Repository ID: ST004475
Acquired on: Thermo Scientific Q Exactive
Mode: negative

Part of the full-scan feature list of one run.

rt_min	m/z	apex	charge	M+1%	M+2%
8.54	83.001	5.0e4	-	-	-
8.55	217.108	4.3e4	-	-	-
8.55	118.993	3.5e4	-	-	-
8.58	179.038	2.3e5	-	-	-
8.58	123.946	1.2e5	-	-	-
8.59	141.071	3.6e5	1	5	-
8.60	122.033	1.9e5	-	-	-
8.60	232.975	3.0e4	-	-	-
8.61	219.562	8.5e4	-	-	-
8.62	141.071	3.2e5	-	-	-
8.62	123.858	1.2e5	-	-	-
8.62	302.534	7.5e4	-	-	-
8.63	606.074	3.2e5	1	21	-
8.63	628.056	5.0e4	-	-	-
8.65	140.963	3.6e5	-	-	-
8.66	171.006	2.9e5	-	-	-
8.66	125.854	9.6e4	-	-	-
8.67	270.003	1.7e5	1	10	-
8.69	140.963	3.4e5	-	-	-
8.69	154.062	2.1e5	-	-	-
8.69	123.858	1.2e5	-	-	-
8.69	125.855	9.3e4	-	-	-
8.70	115.004	1.4e5	-	-	-
8.70	175.025	4.1e4	-	-	-
8.70	219.007	3.0e4	-	-	-
8.71	141.070	3.4e5	-	-	-
8.71	333.059	2.9e5	1	8	-
8.71	123.946	1.2e5	-	-	-
8.71	217.072	6.1e4	-	-	-
8.71	156.998	4.9e4	-	-	-
8.72	744.105	4.5e4	-	-	-
8.72	684.084	3.5e4	-	-	-
8.73	540.053	1.4e5	1	17	-
8.78	202.026	8.8e4	-	-	-
8.78	151.026	5.5e4	-	-	-
8.79	271.998	6.8e4	-	-	-
8.80	141.071	3.5e5	1	5	-
8.81	140.964	3.5e5	1	5	-
8.81	182.922	9.9e4	-	-	-
8.81	203.023	9.7e4	-	-	-
8.81	337.001	4.3e4	-	-	-
8.82	218.006	1.5e5	-	-	-
8.82	299.006	8.6e4	-	-	-
8.82	236.971	8.4e4	-	-	-
8.82	220.996	5.6e4	-	-	-
8.83	238.877	1.2e5	-	-	-
8.83	161.936	6.3e4	-	-	-
8.83	229.012	5.3e4	-	-	-
8.83	256.996	4.7e4	-	-	-
8.83	118.927	4.6e4	-	-	-
8.84	174.992	2.8e5	-	-	-
8.84	236.879	1.5e5	-	-	-
8.84	142.925	4.0e4	-	-	-
8.85	156.912	4.8e4	-	-	-
8.85	119.077	3.2e4	-	-	-
8.86	105.955	2.3e5	-	-	-
8.87	179.919	6.4e4	-	-	-
8.88	180.924	2.6e5	-	-	-
8.88	323.029	6.4e4	-	-	-
8.88	613.140	5.8e4	-	-	-
8.88	156.999	4.8e4	-	-	-
8.89	100.926	9.0e4	-	-	-
8.89	182.922	8.5e4	-	-	-
8.89	187.905	8.3e4	-	-	-
8.89	97.931	4.2e4	-	-	-
8.91	132.982	5.8e4	-	-	-
8.91	119.077	3.8e4	-	-	-
8.92	140.963	1.2e5	-	-	-
8.93	111.009	7.5e4	-	-	-
8.94	144.916	8.7e4	-	-	-
8.95	587.029	7.4e4	1	23	-
8.96	140.964	2.5e5	-	-	-
8.96	123.947	6.1e4	-	-	-
8.96	125.946	4.9e4	-	-	-
8.98	141.921	4.4e4	-	-	-
8.99	165.019	2.1e5	1	10	-
9.02	205.072	1.3e5	-	-	-
9.02	203.056	6.6e4	-	-	-
9.03	175.061	1.2e5	-	-	-
9.05	106.041	1.6e5	-	-	-
9.05	82.041	1.6e5	-	-	-
9.05	88.040	1.1e5	-	-	-
9.05	118.051	1.1e5	-	-	-
9.05	87.020	9.0e4	-	-	-
9.05	184.098	8.7e4	-	-	-
9.05	121.032	6.1e4	-	-	-
9.05	86.025	5.9e4	-	-	-
9.05	124.040	5.5e4	-	-	-
9.05	97.041	5.3e4	-	-	-
9.05	108.046	5.2e4	-	-	-
9.05	158.082	4.9e4	-	-	-
9.05	83.001	4.3e4	-	-	-
9.05	125.036	4.2e4	-	-	-
9.05	110.036	3.9e4	-	-	-
9.05	124.052	3.9e4	-	-	-
9.06	102.056	1.2e5	-	-	-
9.06	92.025	6.2e4	-	-	-
9.06	121.041	3.4e4	-	-	-
9.06	118.030	3.1e4	-	-	-
9.07	161.046	2.8e5	1	7	-
